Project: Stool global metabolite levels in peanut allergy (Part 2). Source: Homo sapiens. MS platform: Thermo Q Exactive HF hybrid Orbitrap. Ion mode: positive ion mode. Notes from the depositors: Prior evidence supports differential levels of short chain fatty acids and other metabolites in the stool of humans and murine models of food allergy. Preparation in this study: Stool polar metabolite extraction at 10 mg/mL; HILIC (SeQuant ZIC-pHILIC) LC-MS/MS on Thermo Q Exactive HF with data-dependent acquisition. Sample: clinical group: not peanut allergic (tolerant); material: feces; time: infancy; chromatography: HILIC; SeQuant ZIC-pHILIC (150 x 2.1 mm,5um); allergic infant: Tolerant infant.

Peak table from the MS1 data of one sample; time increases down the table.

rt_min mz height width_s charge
20.23 175.0781 1.6e5 5 1
20.23 137.1010 1.4e5 9 -
20.25 137.0431 1.0e5 15 -
20.32 203.9563 9.8e4 38 -
20.36 184.1243 3.2e5 28 -
20.36 197.1011 2.0e5 19 -
20.36 180.1597 1.3e5 42 -
20.36 255.0985 1.1e5 48 -
20.38 137.0416 9.6e4 13 -
20.38 203.9561 9.1e4 10 -
20.40 176.1164 3.8e5 27 1
20.40 175.1604 1.8e5 13 -
20.46 175.0767 1.7e5 14 1
20.46 83.0862 8.9e4 41 -
20.48 171.1495 3.0e5 477 -
20.48 180.0447 2.7e5 51 1
20.55 138.0917 9.0e4 15 -
20.59 130.0979 2.0e5 18 -
20.61 127.0983 1.3e5 27 -
20.63 175.0773 9.7e4 17 -
20.68 186.9444 9.1e4 39 1
20.70 203.9560 9.6e4 14 -
20.93 74.0609 1.9e5 28 -
21.00 189.1350 1.2e5 18 1
21.00 203.9561 9.1e4 43 -
21.02 163.1332 4.3e5 197 -
21.31 186.9445 9.0e4 42 -
21.31 156.0773 8.7e4 87 -
21.55 162.9295 1.8e5 324 -
21.55 203.9562 9.3e4 15 -
21.71 136.9503 9.1e4 12 -
21.83 203.9562 1.0e5 16 -
21.85 146.9807 3.4e5 465 -
21.87 234.0777 1.2e5 30 -
21.89 132.1136 1.2e5 28 -
21.96 74.0609 1.8e5 48 -
21.96 186.9446 1.0e5 34 -
22.22 203.9561 1.1e5 14 -
22.27 120.9728 1.1e5 102 -
22.31 137.9841 4.2e5 339 -
